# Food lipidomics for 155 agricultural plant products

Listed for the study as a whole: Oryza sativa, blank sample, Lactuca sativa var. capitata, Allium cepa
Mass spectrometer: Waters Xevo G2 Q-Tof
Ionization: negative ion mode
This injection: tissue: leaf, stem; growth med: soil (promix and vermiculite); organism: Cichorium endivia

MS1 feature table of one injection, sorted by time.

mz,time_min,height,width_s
1002.562,5.59,2.0e2,7
990.557,5.60,6.4e2,8
862.655,5.60,5.7e2,4
695.467,5.60,5.3e2,18
864.653,5.60,2.4e2,4
889.678,5.60,2.2e2,3
828.603,5.61,6.3e2,4
731.613,5.61,6.2e2,4
704.601,5.61,5.3e2,4
884.648,5.61,5.0e2,6
1456.019,5.61,2.0e2,5
199.808,5.61,1.8e2,7
668.619,5.62,7.3e2,2
109.039,5.62,6.4e2,11
100.935,5.62,6.0e2,4
886.668,5.62,4.2e2,7
624.482,5.62,3.8e2,4
675.585,5.62,3.4e2,6
898.646,5.63,3.7e2,10
830.604,5.63,3.3e2,5
639.605,5.63,2.3e2,5
136.051,5.64,2.0e2,12
924.648,5.64,1.8e2,15
856.625,5.66,3.6e2,10
754.619,5.66,3.0e2,8
799.616,5.69,4.1e2,10
820.629,5.69,2.2e2,10
795.611,5.72,3.2e2,11
696.470,5.78,2.8e2,9
1031.673,5.78,1.9e2,6
697.496,5.78,1.5e2,7
1063.710,5.79,3.9e2,5
935.700,5.79,3.5e2,6
984.698,5.79,3.2e2,7
148.051,5.79,3.0e2,12
1051.747,5.79,2.3e2,5
887.656,5.80,3.5e2,6
1090.732,5.80,2.5e2,3
669.462,5.80,2.1e2,2
109.040,5.82,7.3e2,20
1008.730,5.82,2.9e2,4
886.656,5.82,7.0e2,9
504.458,5.82,4.5e2,1
694.446,5.82,4.3e2,2
873.624,5.82,4.1e2,4
814.620,5.82,3.4e2,5
671.472,5.83,7.0e2,2
859.626,5.83,5.8e2,10
1132.708,5.83,4.7e2,4
144.881,5.83,4.4e2,8
826.625,5.83,3.7e2,1
909.671,5.83,2.8e2,2
874.615,5.83,2.6e2,2
486.466,5.83,1.6e2,3
1072.705,5.83,3.8e2,2
1096.731,5.84,5.8e2,2
952.513,5.84,3.5e2,2
700.629,5.84,1.8e2,2
766.675,5.84,5.7e2,2
913.686,5.84,2.5e2,4
840.606,5.84,2.4e2,3
1194.705,5.84,2.2e2,2
688.618,5.84,1.7e2,3
548.480,5.85,6.4e2,4
767.661,5.85,5.5e2,5
1131.707,5.85,5.4e2,3
721.605,5.85,5.3e2,4
100.933,5.85,5.0e2,4
123.056,5.85,1.9e2,3
800.622,5.86,6.9e2,4
695.473,5.86,6.4e2,10
671.465,5.86,5.9e2,13
715.627,5.86,4.2e2,3
951.529,5.86,3.6e2,5
531.475,5.86,1.8e2,4
769.435,5.86,1.8e2,2
953.745,5.86,4.7e2,1
781.595,5.87,6.2e2,3
1096.740,5.87,4.0e2,2
106.040,5.87,2.8e2,8
847.629,5.88,5.3e2,5
721.620,5.88,4.6e2,4
801.623,5.88,3.9e2,3
844.620,5.88,4.2e2,3
912.653,5.88,4.2e2,5
849.621,5.88,3.1e2,2
772.654,5.88,2.3e2,3
770.650,5.88,2.3e2,5
822.655,5.88,1.5e2,3
742.660,5.90,7.1e2,5
808.634,5.90,2.1e2,8
219.843,5.90,1.5e2,4
868.602,5.90,1.8e2,4
782.664,5.91,5.8e2,6
724.650,5.91,5.1e2,5
779.638,5.91,4.0e2,2
1125.704,5.91,2.0e2,7
101.936,5.92,3.6e2,5
134.894,5.92,2.9e2,11
1229.140,5.92,2.8e2,5
939.541,5.92,2.5e2,7
753.638,5.92,2.3e2,7
174.955,5.92,1.7e2,3
900.668,5.94,6.9e2,10
752.643,5.94,3.7e2,5
704.609,5.94,2.6e2,7
751.643,5.94,2.6e2,7
754.650,5.95,5.0e2,9
573.488,5.95,2.2e2,9
693.455,5.97,6.0e2,3
158.978,5.97,4.5e2,13
926.676,5.97,3.2e2,7
750.630,5.97,3.2e2,5
836.626,5.97,2.9e2,7
978.746,5.97,2.6e2,7
201.962,5.97,2.2e2,6
560.506,5.99,3.1e2,6
898.691,5.99,3.0e2,7
811.624,5.99,1.8e2,7
835.648,5.99,1.6e2,8
158.975,6.00,7.3e2,10
930.724,6.00,5.7e2,6
862.643,6.00,4.4e2,4
899.669,6.00,3.9e2,7
913.675,6.00,3.1e2,8
847.634,6.02,6.6e2,7
924.603,6.02,6.3e2,4
139.007,6.02,4.8e2,4
896.689,6.02,3.7e2,7
553.440,6.04,4.2e2,4
1346.106,6.04,2.3e2,4
697.488,6.07,2.8e2,7
856.635,6.08,2.0e2,7
695.466,6.09,5.7e2,11
666.644,6.09,5.2e2,5
138.019,6.09,1.9e2,5
883.670,6.13,6.7e2,6
863.653,6.13,2.9e2,5
589.521,6.14,7.0e2,8
123.057,6.14,2.7e2,9
697.483,6.14,1.6e2,3
884.670,6.16,6.6e2,4
797.684,6.16,2.9e2,5
741.633,6.17,7.0e2,4
121.043,6.17,2.4e2,7
423.422,6.17,2.3e2,4
769.691,6.17,1.7e2,6
139.010,6.17,1.6e2,8
794.669,6.18,4.6e2,4
838.616,6.18,2.7e2,6
748.641,6.18,1.9e2,6
951.513,6.18,1.9e2,6
897.690,6.20,6.9e2,5
793.688,6.21,7.2e2,6
888.684,6.21,5.5e2,5
678.646,6.21,2.8e2,5
696.470,6.22,6.3e2,2
506.470,6.22,6.2e2,8
807.614,6.22,4.8e2,5
1058.731,6.22,4.3e2,4
1032.765,6.22,3.1e2,3
963.741,6.22,2.7e2,4
895.657,6.22,2.1e2,5
900.752,6.23,3.6e2,3
691.436,6.23,3.2e2,3
1101.782,6.23,3.2e2,2
901.682,6.23,2.0e2,3
1297.171,6.23,2.0e2,3
187.942,6.23,1.6e2,3
827.632,6.23,4.4e2,4
877.672,6.23,2.5e2,6
563.508,6.23,2.3e2,2
874.665,6.23,2.0e2,3
134.034,6.23,1.5e2,6
911.676,6.24,6.9e2,2
762.596,6.24,3.4e2,4
197.810,6.24,1.5e2,2
180.841,6.24,6.8e2,3
575.544,6.24,2.6e2,3
808.622,6.24,2.0e2,2
825.655,6.24,1.6e2,2
902.677,6.24,3.8e2,6
997.712,6.24,3.1e2,5
826.578,6.24,2.9e2,3
894.668,6.24,1.8e2,8
1012.730,6.25,4.5e2,3
862.654,6.25,3.0e2,3
125.034,6.25,2.0e2,3
998.684,6.25,1.8e2,2
1059.751,6.25,1.8e2,3
518.465,6.26,5.3e2,8
697.484,6.26,2.6e2,2
983.755,6.26,2.4e2,2
876.658,6.26,5.9e2,12
897.676,6.26,4.4e2,5
878.650,6.26,3.1e2,3
124.053,6.26,2.4e2,8
928.673,6.26,1.7e2,2
1351.210,6.27,2.2e2,3
1055.777,6.28,4.2e2,8
